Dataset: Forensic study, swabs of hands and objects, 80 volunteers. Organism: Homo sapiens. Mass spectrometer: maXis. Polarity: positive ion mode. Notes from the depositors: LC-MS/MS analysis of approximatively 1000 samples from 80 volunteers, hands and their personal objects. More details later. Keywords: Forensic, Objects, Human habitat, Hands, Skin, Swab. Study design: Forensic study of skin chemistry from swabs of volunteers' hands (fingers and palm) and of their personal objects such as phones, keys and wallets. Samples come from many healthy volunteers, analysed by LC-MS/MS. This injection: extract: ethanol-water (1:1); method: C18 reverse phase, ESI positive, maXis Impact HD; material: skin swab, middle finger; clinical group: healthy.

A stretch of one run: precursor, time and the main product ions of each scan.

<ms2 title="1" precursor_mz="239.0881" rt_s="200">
<MZ>95.046 124.115 126.123 127.114 183.088 194.172 208.086 215.077 221.189 239.087</MZ>
<intensity>16 17 15 16 15 17 26 21 18 100</intensity>
</ms2>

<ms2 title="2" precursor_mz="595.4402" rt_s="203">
<MZ>113.096 177.048 181.045 184.168 260.163 309.215 365.158 385.132 406.105 490.208</MZ>
<intensity>64 50 97 78 52 100 54 55 53 61</intensity>
</ms2>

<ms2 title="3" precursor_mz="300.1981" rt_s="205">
<MZ>97.065 100.118 102.090 141.186 145.026 193.136 206.148 216.123 284.019 300.201</MZ>
<intensity>33 16 36 18 15 100 16 21 14 44</intensity>
</ms2>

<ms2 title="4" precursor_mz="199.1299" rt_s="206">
<MZ>95.081 137.063 139.075 147.104 156.139 176.978 183.147 188.060 189.070 199.130</MZ>
<intensity>9 9 9 10 16 13 40 9 9 100</intensity>
</ms2>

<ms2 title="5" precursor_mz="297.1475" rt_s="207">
<MZ>121.099 125.093 152.081 191.146 211.083 219.106 233.185 237.084 243.043 279.154</MZ>
<intensity>69 69 82 90 75 70 73 100 68 93</intensity>
</ms2>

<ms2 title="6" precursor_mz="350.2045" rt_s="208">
<MZ>123.115 143.096 145.048 159.066 168.038 202.105 216.122 250.154 341.247 350.208</MZ>
<intensity>28 32 40 36 27 39 35 51 30 100</intensity>
</ms2>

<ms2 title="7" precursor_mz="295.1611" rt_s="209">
<MZ>93.074 121.037 135.039 185.108 211.133 241.076 246.118 259.153 277.154 295.165</MZ>
<intensity>20 42 18 23 21 19 19 22 100 87</intensity>
</ms2>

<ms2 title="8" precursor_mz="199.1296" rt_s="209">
<MZ>85.028 111.046 153.154 155.074 157.013 176.069 179.067 183.140 196.082 199.130</MZ>
<intensity>23 24 28 24 24 25 23 41 26 100</intensity>
</ms2>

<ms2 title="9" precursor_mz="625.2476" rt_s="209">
<MZ>97.029 181.047 209.077 290.074 299.184 337.099 398.656 493.236 542.245 556.254</MZ>
<intensity>27 100 34 28 28 25 26 29 28 31</intensity>
</ms2>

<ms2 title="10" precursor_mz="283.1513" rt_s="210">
<MZ>97.104 137.122 184.074 206.125 223.097 223.135 231.092 242.099 243.109 272.198</MZ>
<intensity>58 76 62 65 64 100 67 63 58 60</intensity>
</ms2>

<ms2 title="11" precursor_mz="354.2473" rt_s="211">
<MZ>103.076 125.053 133.089 167.071 240.087 241.129 254.208 337.217 352.212 354.245</MZ>
<intensity>33 21 30 22 30 24 28 49 32 100</intensity>
</ms2>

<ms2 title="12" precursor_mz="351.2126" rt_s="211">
<MZ>103.076 175.073 175.099 235.092 250.117 256.100 291.199 316.189 349.159 351.211</MZ>
<intensity>38 38 29 41 27 26 45 31 48 100</intensity>
</ms2>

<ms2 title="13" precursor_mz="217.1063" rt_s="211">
<MZ>82.098 137.098 143.010 155.068 173.081 174.075 177.088 208.116 215.018 217.103</MZ>
<intensity>29 40 38 54 54 31 34 36 33 100</intensity>
</ms2>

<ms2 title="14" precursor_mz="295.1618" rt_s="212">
<MZ>153.090 161.067 211.077 249.033 250.145 256.218 277.158 278.146 279.132 295.162</MZ>
<intensity>29 18 16 16 15 14 33 16 19 100</intensity>
</ms2>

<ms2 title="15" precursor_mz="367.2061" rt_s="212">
<MZ>119.080 160.969 170.963 185.084 247.092 251.132 331.186 332.205 351.181 365.200</MZ>
<intensity>64 67 77 66 58 66 65 58 59 100</intensity>
</ms2>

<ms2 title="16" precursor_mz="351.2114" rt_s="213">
<MZ>188.095 205.079 235.090 275.114 331.224 335.189 349.084 349.157 349.200 351.213</MZ>
<intensity>19 15 18 21 22 22 15 15 21 100</intensity>
</ms2>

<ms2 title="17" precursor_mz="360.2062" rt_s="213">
<MZ>96.090 161.092 164.081 167.071 189.127 194.102 203.261 218.131 319.085 360.207</MZ>
<intensity>28 31 25 47 25 30 29 25 29 100</intensity>
</ms2>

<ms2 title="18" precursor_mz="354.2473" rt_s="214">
<MZ>125.089 143.091 173.105 223.132 233.042 239.094 254.217 269.039 315.163 354.246</MZ>
<intensity>42 45 43 43 48 44 48 70 79 100</intensity>
</ms2>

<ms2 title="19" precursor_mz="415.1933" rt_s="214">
<MZ>99.049 112.083 153.097 179.072 197.102 213.107 360.157 384.262 392.201 415.197</MZ>
<intensity>12 12 13 11 13 12 12 13 13 100</intensity>
</ms2>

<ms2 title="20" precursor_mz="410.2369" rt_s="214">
<MZ>121.106 173.089 231.863 233.856 259.086 324.127 330.139 393.202 408.225 410.241</MZ>
<intensity>33 41 37 35 39 36 35 100 39 73</intensity>
</ms2>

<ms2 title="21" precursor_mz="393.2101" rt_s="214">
<MZ>149.020 155.066 170.994 173.078 181.045 191.032 321.173 353.241 377.192 391.210</MZ>
<intensity>48 52 52 78 76 48 52 50 100 48</intensity>
</ms2>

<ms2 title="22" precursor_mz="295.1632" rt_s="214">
<MZ>114.087 121.039 127.111 167.143 176.066 211.067 274.096 277.153 279.136 295.160</MZ>
<intensity>30 30 32 30 30 36 37 56 34 100</intensity>
</ms2>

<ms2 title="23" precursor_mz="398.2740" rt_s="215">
<MZ>113.058 129.097 147.112 177.104 192.109 221.094 347.078 359.904 381.246 398.275</MZ>
<intensity>15 28 29 15 16 16 18 19 29 100</intensity>
</ms2>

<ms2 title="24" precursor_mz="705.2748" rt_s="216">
<MZ>129.134 181.049 181.076 182.053 183.057 342.111 343.104 347.181 463.154 617.870</MZ>
<intensity>11 100 19 13 9 9 20 10 10 11</intensity>
</ms2>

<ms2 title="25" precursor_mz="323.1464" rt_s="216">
<MZ>86.095 181.079 186.042 225.064 243.133 276.091 288.016 304.191 321.174 323.145</MZ>
<intensity>11 11 12 13 14 15 14 12 15 100</intensity>
</ms2>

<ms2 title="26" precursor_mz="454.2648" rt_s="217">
<MZ>173.085 217.104 237.111 239.090 240.096 437.237 451.261 452.247 452.284 454.268</MZ>
<intensity>28 35 53 31 30 37 34 30 31 100</intensity>
</ms2>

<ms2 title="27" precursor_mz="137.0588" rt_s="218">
<MZ>93.066 94.043 95.089 97.989 122.039 137.056</MZ>
<intensity>28 21 33 18 23 100</intensity>
</ms2>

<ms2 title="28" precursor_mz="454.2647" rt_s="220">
<MZ>155.069 173.078 217.103 237.105 239.090 261.129 400.684 437.229 452.263 454.264</MZ>
<intensity>37 38 32 17 20 43 17 35 19 100</intensity>
</ms2>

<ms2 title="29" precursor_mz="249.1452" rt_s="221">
<MZ>97.987 99.041 141.089 157.013 187.093 187.145 194.080 203.125 208.022 249.143</MZ>
<intensity>29 27 53 30 26 30 30 35 26 100</intensity>
</ms2>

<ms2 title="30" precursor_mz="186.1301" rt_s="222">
<MZ>75.024 121.099 127.095 133.049 134.011 139.113 145.103 163.113 181.153 186.129</MZ>
<intensity>28 31 58 39 29 29 29 100 29 71</intensity>
</ms2>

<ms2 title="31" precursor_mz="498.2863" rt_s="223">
<MZ>155.073 184.070 217.105 261.136 280.103 305.152 325.170 481.270 481.275 496.296</MZ>
<intensity>96 64 62 100 59 64 62 97 90 68</intensity>
</ms2>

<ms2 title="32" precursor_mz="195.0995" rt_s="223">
<MZ>104.040 118.034 133.097 135.043 139.063 143.048 147.993 177.118 185.078 193.037</MZ>
<intensity>100 85 69 92 76 90 71 69 99 68</intensity>
</ms2>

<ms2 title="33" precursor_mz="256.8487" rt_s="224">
<MZ>102.090 119.108 123.119 131.102 155.114 193.136 202.108 211.136 239.128 256.847</MZ>
<intensity>80 28 100 29 29 75 53 29 29 67</intensity>
</ms2>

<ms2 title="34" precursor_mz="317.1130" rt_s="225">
<MZ>107.048 149.059 158.996 170.998 176.034 180.143 185.039 201.009 230.159 317.115</MZ>
<intensity>58 27 25 27 40 22 30 32 22 100</intensity>
</ms2>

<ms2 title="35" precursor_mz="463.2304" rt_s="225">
<MZ>107.047 133.061 173.059 189.126 283.167 307.168 308.162 309.163 331.166 349.176</MZ>
<intensity>100 22 26 27 63 35 25 25 22 49</intensity>
</ms2>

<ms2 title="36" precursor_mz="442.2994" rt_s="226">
<MZ>124.088 187.082 209.135 215.076 289.197 336.190 346.159 363.165 393.232 409.303</MZ>
<intensity>88 93 96 92 84 88 86 84 99 100</intensity>
</ms2>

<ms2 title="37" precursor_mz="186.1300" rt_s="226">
<MZ>94.035 107.054 127.098 128.094 135.083 145.103 163.112 164.122 181.117 186.130</MZ>
<intensity>15 15 16 15 14 30 100 16 22 35</intensity>
</ms2>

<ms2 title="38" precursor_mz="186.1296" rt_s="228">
<MZ>99.060 109.021 127.092 128.094 145.098 163.114 164.124 179.104 181.121 186.128</MZ>
<intensity>40 32 42 34 42 100 34 35 74 74</intensity>
</ms2>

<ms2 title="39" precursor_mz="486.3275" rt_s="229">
<MZ>129.089 134.089 214.138 312.136 323.240 333.659 429.142 460.663 469.304 486.330</MZ>
<intensity>47 23 22 23 22 41 24 25 27 100</intensity>
</ms2>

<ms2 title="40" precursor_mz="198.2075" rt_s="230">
<MZ>109.082 117.073 117.866 126.107 137.055 140.139 141.084 152.059 186.080 198.209</MZ>
<intensity>14 23 16 16 16 41 16 16 17 100</intensity>
</ms2>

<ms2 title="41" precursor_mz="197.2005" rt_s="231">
<MZ>85.025 92.942 100.078 140.143 141.152 157.051 166.050 174.101 181.052 197.201</MZ>
<intensity>5 5 5 5 5 5 6 8 7 100</intensity>
</ms2>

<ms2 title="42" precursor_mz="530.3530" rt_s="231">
<MZ>103.075 129.092 147.100 177.054 272.099 492.163 495.388 513.317 527.331 530.350</MZ>
<intensity>51 14 25 13 12 12 12 13 17 100</intensity>
</ms2>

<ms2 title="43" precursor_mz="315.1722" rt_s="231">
<MZ>129.100 133.064 149.058 159.123 199.105 211.057 222.053 274.123 313.187 315.176</MZ>
<intensity>26 26 68 26 31 25 25 26 27 100</intensity>
</ms2>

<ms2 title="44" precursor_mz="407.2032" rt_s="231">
<MZ>137.101 235.052 280.775 320.217 342.666 381.729 391.204 398.112 405.221 407.199</MZ>
<intensity>26 20 22 27 20 20 20 25 34 100</intensity>
</ms2>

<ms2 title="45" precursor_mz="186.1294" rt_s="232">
<MZ>77.006 111.044 113.060 145.099 163.114 164.122 166.047 181.126 182.126 186.131</MZ>
<intensity>22 20 19 29 100 22 20 25 24 36</intensity>
</ms2>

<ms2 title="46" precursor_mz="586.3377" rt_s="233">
<MZ>155.072 173.080 216.112 217.106 261.134 262.131 305.155 569.311 569.685 586.345</MZ>
<intensity>41 60 24 35 37 24 31 43 24 100</intensity>
</ms2>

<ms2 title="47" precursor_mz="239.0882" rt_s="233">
<MZ>95.085 125.129 161.131 163.018 163.074 181.119 211.080 218.101 222.145 239.087</MZ>
<intensity>13 15 15 11 13 12 14 13 11 100</intensity>
</ms2>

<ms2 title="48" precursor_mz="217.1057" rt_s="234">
<MZ>111.044 134.085 135.037 151.126 155.063 167.001 176.079 189.102 197.155 199.060</MZ>
<intensity>80 84 83 83 81 80 100 83 85 87</intensity>
</ms2>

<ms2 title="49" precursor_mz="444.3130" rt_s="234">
<MZ>147.099 177.088 189.089 237.151 243.087 245.137 376.353 393.347 429.210 444.309</MZ>
<intensity>40 47 49 42 39 51 45 41 85 100</intensity>
</ms2>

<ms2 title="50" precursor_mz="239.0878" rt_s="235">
<MZ>125.091 139.000 139.035 141.067 177.088 184.076 194.077 196.999 216.057 239.092</MZ>
<intensity>12 14 13 13 17 16 13 16 12 100</intensity>
</ms2>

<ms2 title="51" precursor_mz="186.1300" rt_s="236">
<MZ>122.028 127.093 128.110 143.062 145.106 162.002 163.114 164.116 181.123 186.132</MZ>
<intensity>12 16 12 14 14 17 100 29 17 41</intensity>
</ms2>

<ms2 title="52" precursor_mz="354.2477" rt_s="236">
<MZ>103.075 119.093 146.038 147.102 191.128 207.140 239.086 297.191 352.210 354.247</MZ>
<intensity>100 32 32 37 51 36 59 33 75 78</intensity>
</ms2>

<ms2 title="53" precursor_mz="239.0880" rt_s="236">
<MZ>96.088 107.081 143.998 154.053 181.124 183.107 208.093 211.086 229.129 239.088</MZ>
<intensity>25 27 23 30 22 27 30 25 31 100</intensity>
</ms2>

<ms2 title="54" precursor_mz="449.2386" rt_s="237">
<MZ>111.080 126.107 129.109 181.049 227.123 245.144 336.115 429.219 432.214 449.242</MZ>
<intensity>39 46 42 44 75 72 51 75 55 100</intensity>
</ms2>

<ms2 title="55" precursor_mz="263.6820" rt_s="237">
<MZ>81.071 102.090 105.069 109.075 135.115 162.040 193.133 202.104 223.824 242.102</MZ>
<intensity>46 58 49 45 53 45 86 74 100 50</intensity>
</ms2>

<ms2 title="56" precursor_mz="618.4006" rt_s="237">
<MZ>109.138 153.086 161.112 165.093 221.056 385.209 393.162 423.133 483.142 618.400</MZ>
<intensity>38 32 40 32 34 36 33 34 36 100</intensity>
</ms2>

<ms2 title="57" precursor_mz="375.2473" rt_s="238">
<MZ>160.057 193.137 198.181 202.100 242.209 243.215 253.071 296.111 320.103 355.239</MZ>
<intensity>8 7 14 7 100 26 7 7 8 7</intensity>
</ms2>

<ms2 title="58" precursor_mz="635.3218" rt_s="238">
<MZ>133.078 174.083 197.132 237.130 312.112 320.163 385.221 429.160 443.164 633.330</MZ>
<intensity>96 93 92 99 95 97 93 91 100 96</intensity>
</ms2>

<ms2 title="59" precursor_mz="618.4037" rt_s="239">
<MZ>103.072 167.040 189.138 275.207 304.153 429.157 470.222 495.172 580.613 618.404</MZ>
<intensity>54 23 24 23 25 25 23 30 25 100</intensity>
</ms2>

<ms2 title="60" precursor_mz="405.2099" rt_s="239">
<MZ>111.076 125.060 135.083 171.095 213.107 217.107 227.128 245.140 321.021 403.227</MZ>
<intensity>8 10 8 16 10 23 19 9 9 100</intensity>
</ms2>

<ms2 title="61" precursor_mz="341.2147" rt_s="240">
<MZ>89.059 103.075 133.086 147.102 167.076 177.109 241.123 247.167 249.109 341.218</MZ>
<intensity>90 83 89 53 55 52 38 38 41 100</intensity>
</ms2>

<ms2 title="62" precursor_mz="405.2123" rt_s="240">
<MZ>111.078 213.111 217.106 217.144 227.126 232.123 245.135 387.201 403.232 403.288</MZ>
<intensity>10 18 11 9 10 10 16 15 100 9</intensity>
</ms2>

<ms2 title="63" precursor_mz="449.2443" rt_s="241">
<MZ>188.084 209.121 261.137 287.113 429.184 431.244 433.224 447.192 447.232 447.302</MZ>
<intensity>62 54 55 66 56 79 65 100 56 58</intensity>
</ms2>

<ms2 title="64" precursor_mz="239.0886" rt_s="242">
<MZ>98.976 109.100 123.080 179.046 181.049 207.051 210.106 224.113 230.105 239.085</MZ>
<intensity>14 15 15 21 15 14 18 19 18 100</intensity>
</ms2>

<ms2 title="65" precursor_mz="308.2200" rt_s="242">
<MZ>81.067 180.133 181.084 193.117 212.203 239.087 247.098 277.080 290.205 308.224</MZ>
<intensity>14 16 14 15 14 16 18 14 31 100</intensity>
</ms2>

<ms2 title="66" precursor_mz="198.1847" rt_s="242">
<MZ>125.020 128.074 144.921 153.134 185.103 186.091 187.039 187.101 196.111 198.182</MZ>
<intensity>22 26 26 22 26 24 28 48 46 100</intensity>
</ms2>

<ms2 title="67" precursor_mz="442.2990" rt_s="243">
<MZ>103.075 114.092 144.108 147.100 181.084 239.083 285.139 325.191 401.145 442.299</MZ>
<intensity>57 10 9 28 9 13 10 15 9 100</intensity>
</ms2>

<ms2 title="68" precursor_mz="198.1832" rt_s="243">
<MZ>97.065 116.996 123.041 135.118 147.102 152.059 178.098 187.101 196.132 198.182</MZ>
<intensity>23 25 23 26 26 26 24 45 27 100</intensity>
</ms2>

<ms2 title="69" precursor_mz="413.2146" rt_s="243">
<MZ>110.106 190.063 202.061 213.168 267.118 292.174 367.208 373.121 395.204 413.212</MZ>
<intensity>20 17 20 16 19 17 17 18 18 100</intensity>
</ms2>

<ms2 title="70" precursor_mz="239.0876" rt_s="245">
<MZ>95.087 99.045 99.084 105.033 133.078 137.133 144.005 163.074 175.139 239.085</MZ>
<intensity>28 27 32 22 28 28 22 83 31 100</intensity>
</ms2>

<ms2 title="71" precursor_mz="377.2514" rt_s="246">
<MZ>97.097 125.097 143.106 180.050 198.184 217.141 242.207 243.210 359.243 375.251</MZ>
<intensity>14 25 14 13 23 46 100 21 43 27</intensity>
</ms2>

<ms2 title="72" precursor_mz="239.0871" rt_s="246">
<MZ>106.036 147.114 163.075 164.075 179.075 181.135 187.104 194.085 228.107 239.089</MZ>
<intensity>23 21 63 19 21 24 19 19 20 100</intensity>
</ms2>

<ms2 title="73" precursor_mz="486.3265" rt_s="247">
<MZ>89.058 103.075 103.095 171.155 193.142 199.128 334.222 335.233 425.272 486.326</MZ>
<intensity>11 30 13 10 11 10 11 11 11 100</intensity>
</ms2>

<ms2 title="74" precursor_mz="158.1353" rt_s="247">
<MZ>78.062 100.071 114.091 128.105 129.093 141.086 141.952 142.127 143.129 158.135</MZ>
<intensity>8 10 16 30 9 8 9 29 12 100</intensity>
</ms2>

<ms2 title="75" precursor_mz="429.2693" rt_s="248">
<MZ>89.057 103.076 133.085 147.098 243.139 250.148 298.277 404.181 405.152 427.271</MZ>
<intensity>45 100 54 63 29 35 29 34 30 40</intensity>
</ms2>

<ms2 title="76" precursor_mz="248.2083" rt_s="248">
<MZ>77.034 95.081 123.113 155.133 170.137 197.055 203.122 218.122 238.110 248.210</MZ>
<intensity>16 17 40 16 17 14 22 14 17 100</intensity>
</ms2>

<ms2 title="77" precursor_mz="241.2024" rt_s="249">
<MZ>106.037 124.121 140.143 157.190 161.064 205.096 210.094 218.093 222.116 241.201</MZ>
<intensity>9 7 9 7 7 7 7 7 7 100</intensity>
</ms2>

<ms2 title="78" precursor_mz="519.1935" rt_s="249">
<MZ>244.058 271.172 273.136 277.146 334.237 507.511 509.545 516.840 517.330 519.194</MZ>
<intensity>7 10 7 7 7 7 7 8 9 100</intensity>
</ms2>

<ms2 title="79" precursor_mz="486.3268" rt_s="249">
<MZ>125.066 178.063 212.196 228.161 261.148 285.108 297.084 385.260 484.494 486.332</MZ>
<intensity>35 35 42 35 39 35 37 38 38 100</intensity>
</ms2>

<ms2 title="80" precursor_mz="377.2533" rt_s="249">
<MZ>115.073 116.069 148.099 203.106 217.144 242.211 243.216 244.167 310.096 359.252</MZ>
<intensity>19 22 22 28 28 100 28 19 20 56</intensity>
</ms2>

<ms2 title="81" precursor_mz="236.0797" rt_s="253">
<MZ>124.050 145.022 155.069 163.025 172.054 181.064 203.054 214.086 229.072 236.080</MZ>
<intensity>4 5 17 10 5 8 5 9 8 100</intensity>
</ms2>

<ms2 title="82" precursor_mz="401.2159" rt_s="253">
<MZ>125.091 137.136 175.102 203.054 227.125 238.079 258.105 270.239 270.979 401.221</MZ>
<intensity>35 18 28 25 18 15 16 26 16 100</intensity>
</ms2>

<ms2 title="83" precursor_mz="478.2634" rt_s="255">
<MZ>125.098 145.105 162.067 215.073 223.130 231.083 241.101 265.146 433.213 478.264</MZ>
<intensity>21 17 18 16 16 19 17 17 18 100</intensity>
</ms2>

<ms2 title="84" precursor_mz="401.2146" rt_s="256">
<MZ>157.085 213.108 217.066 227.129 236.075 349.188 365.241 383.193 387.233 401.211</MZ>
<intensity>31 83 22 28 26 25 25 29 24 100</intensity>
</ms2>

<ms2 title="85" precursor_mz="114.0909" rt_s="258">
<MZ>91.877 114.090</MZ>
<intensity>12 100</intensity>
</ms2>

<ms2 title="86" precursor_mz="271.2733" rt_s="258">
<MZ>148.855 174.125 182.789 212.201 213.200 220.014 228.092 229.102 250.107 271.271</MZ>
<intensity>4 5 5 100 11 4 5 5 4 74</intensity>
</ms2>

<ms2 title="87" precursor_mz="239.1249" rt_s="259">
<MZ>99.044 99.076 105.034 114.094 123.047 163.077 164.076 165.157 183.088 239.127</MZ>
<intensity>52 33 35 34 34 34 35 46 36 100</intensity>
</ms2>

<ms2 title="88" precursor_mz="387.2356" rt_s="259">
<MZ>97.100 125.095 171.101 178.098 212.204 341.135 370.232 371.215 385.297 387.239</MZ>
<intensity>92 74 53 60 52 53 66 86 60 100</intensity>
</ms2>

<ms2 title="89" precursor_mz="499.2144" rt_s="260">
<MZ>137.057 245.050 271.090 292.164 397.201 406.157 444.203 479.314 497.235 499.211</MZ>
<intensity>6 6 6 6 6 6 8 6 6 100</intensity>
</ms2>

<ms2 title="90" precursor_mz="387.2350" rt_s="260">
<MZ>139.077 171.104 191.090 199.097 207.102 212.198 213.147 219.096 300.158 385.255</MZ>
<intensity>64 81 71 63 63 100 75 67 64 75</intensity>
</ms2>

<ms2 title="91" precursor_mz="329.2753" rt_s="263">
<MZ>153.011 153.088 183.144 212.198 226.216 230.120 267.151 276.200 283.200 318.122</MZ>
<intensity>25 31 35 100 75 25 24 26 26 24</intensity>
</ms2>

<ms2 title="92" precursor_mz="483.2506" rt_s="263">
<MZ>145.103 185.062 199.209 255.093 277.106 312.716 465.257 467.167 467.289 481.240</MZ>
<intensity>68 59 60 61 64 61 79 64 98 100</intensity>
</ms2>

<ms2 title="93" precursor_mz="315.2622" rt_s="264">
<MZ>83.051 124.086 149.057 157.068 168.142 212.084 212.200 213.207 226.217 315.265</MZ>
<intensity>14 12 17 14 13 13 100 13 17 30</intensity>
</ms2>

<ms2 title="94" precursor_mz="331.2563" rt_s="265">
<MZ>121.067 142.137 165.135 198.184 212.199 213.198 247.064 256.066 312.113 331.255</MZ>
<intensity>15 18 30 18 100 21 15 17 22 44</intensity>
</ms2>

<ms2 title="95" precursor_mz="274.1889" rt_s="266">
<MZ>83.089 93.099 113.115 173.106 200.131 215.815 217.147 241.244 262.110 268.094</MZ>
<intensity>48 41 41 40 41 45 100 38 40 43</intensity>
</ms2>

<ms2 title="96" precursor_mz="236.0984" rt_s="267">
<MZ>98.105 183.066 209.047 217.075 218.145 219.112 219.159 224.113 226.213 229.126</MZ>
<intensity>95 82 83 79 82 86 79 96 78 100</intensity>
</ms2>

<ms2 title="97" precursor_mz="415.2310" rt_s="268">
<MZ>97.098 125.095 149.124 171.121 177.139 185.170 206.079 215.056 413.269 415.237</MZ>
<intensity>49 69 46 54 63 47 46 50 54 100</intensity>
</ms2>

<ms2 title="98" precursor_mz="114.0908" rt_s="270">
<MZ>110.973 114.091</MZ>
<intensity>13 100</intensity>
</ms2>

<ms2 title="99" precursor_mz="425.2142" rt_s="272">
<MZ>109.065 146.974 155.111 177.128 183.103 248.168 295.193 313.207 365.238 425.212</MZ>
<intensity>21 22 21 24 24 23 21 22 25 100</intensity>
</ms2>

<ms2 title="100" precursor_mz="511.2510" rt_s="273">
<MZ>80.057 136.118 251.099 271.232 317.133 350.210 365.199 501.700 509.269 511.246</MZ>
<intensity>54 53 51 54 54 61 57 58 75 100</intensity>
</ms2>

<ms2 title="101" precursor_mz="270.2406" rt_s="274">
<MZ>82.025 105.069 111.082 165.165 178.127 189.080 217.186 237.129 249.046 270.239</MZ>
<intensity>36 36 32 32 33 32 38 42 35 100</intensity>
</ms2>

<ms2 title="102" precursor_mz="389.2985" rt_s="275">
<MZ>117.995 135.116 139.065 146.080 244.092 250.110 271.143 317.193 342.127 389.298</MZ>
<intensity>27 39 28 54 23 28 25 29 25 100</intensity>
</ms2>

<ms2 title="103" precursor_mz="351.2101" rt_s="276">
<MZ>154.120 159.088 223.070 313.135 329.136 333.185 342.152 346.142 349.205 351.215</MZ>
<intensity>34 41 37 34 36 40 40 35 66 100</intensity>
</ms2>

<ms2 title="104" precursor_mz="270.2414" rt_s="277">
<MZ>131.079 187.052 198.111 210.117 213.093 251.140 252.128 255.152 264.164 270.243</MZ>
<intensity>12 15 14 12 15 12 14 21 12 100</intensity>
</ms2>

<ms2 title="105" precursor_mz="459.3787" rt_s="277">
<MZ>155.129 227.125 270.242 326.300 356.315 357.309 389.153 442.282 457.232 459.380</MZ>
<intensity>20 30 81 24 100 29 21 22 25 80</intensity>
</ms2>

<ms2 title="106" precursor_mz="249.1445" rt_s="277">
<MZ>95.085 97.104 125.969 146.144 180.085 187.050 207.114 217.108 230.134 233.149</MZ>
<intensity>47 57 58 50 49 50 53 64 100 45</intensity>
</ms2>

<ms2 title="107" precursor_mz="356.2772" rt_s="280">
<MZ>197.116 213.104 226.214 226.235 239.093 251.193 306.181 309.151 331.299 356.277</MZ>
<intensity>17 19 28 22 16 16 20 16 17 100</intensity>
</ms2>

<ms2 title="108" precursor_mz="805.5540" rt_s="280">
<MZ>214.220 226.215 240.241 270.239 284.220 285.182 329.190 403.278 463.265 623.272</MZ>
<intensity>37 100 53 81 34 34 39 45 37 39</intensity>
</ms2>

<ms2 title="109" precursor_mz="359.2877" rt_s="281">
<MZ>119.084 149.097 151.085 160.095 161.100 201.150 226.213 226.267 357.187 357.273</MZ>
<intensity>13 19 13 100 13 14 72 13 13 13</intensity>
</ms2>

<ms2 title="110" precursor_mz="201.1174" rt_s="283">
<MZ>119.088 137.129 143.996 156.133 158.957 176.056 183.096 192.116 194.770 198.097</MZ>
<intensity>63 90 79 79 80 83 66 84 31 100</intensity>
</ms2>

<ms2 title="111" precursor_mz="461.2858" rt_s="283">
<MZ>81.070 118.088 195.873 226.212 227.219 270.238 284.196 303.699 328.246 329.248</MZ>
<intensity>14 35 15 39 18 19 14 14 100 39</intensity>
</ms2>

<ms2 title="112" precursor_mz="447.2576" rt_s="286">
<MZ>124.084 125.101 140.052 149.095 203.135 296.072 331.184 411.233 429.247 445.269</MZ>
<intensity>51 58 53 55 75 75 52 58 63 100</intensity>
</ms2>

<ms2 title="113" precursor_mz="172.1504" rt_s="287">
<MZ>100.075 114.091 122.088 128.106 142.122 143.128 154.119 156.140 161.129 172.150</MZ>
<intensity>7 8 5 31 14 6 5 8 6 100</intensity>
</ms2>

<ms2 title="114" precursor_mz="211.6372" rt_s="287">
<MZ>143.115 183.169 191.125 192.122 194.119 200.128 201.130 208.180 209.004 209.138</MZ>
<intensity>12 16 33 17 10 97 14 17 12 100</intensity>
</ms2>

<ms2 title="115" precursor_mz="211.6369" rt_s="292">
<MZ>84.962 116.985 125.988 187.142 191.119 200.126 201.131 201.150 209.135 210.131</MZ>
<intensity>16 17 21 23 18 100 16 17 50 16</intensity>
</ms2>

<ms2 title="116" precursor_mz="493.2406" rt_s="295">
<MZ>149.056 161.095 189.108 227.162 274.162 351.920 418.212 439.278 491.282 493.243</MZ>
<intensity>9 10 9 9 11 9 9 9 9 100</intensity>
</ms2>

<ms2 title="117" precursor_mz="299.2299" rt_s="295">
<MZ>177.171 198.184 199.189 200.107 239.087 257.238 259.023 270.145 271.236 299.231</MZ>
<intensity>59 100 53 57 55 52 60 56 83 100</intensity>
</ms2>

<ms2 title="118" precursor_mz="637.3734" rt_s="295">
<MZ>87.079 133.120 240.222 309.167 365.282 395.310 415.230 430.247 635.380 637.375</MZ>
<intensity>7 6 7 7 11 7 8 8 13 100</intensity>
</ms2>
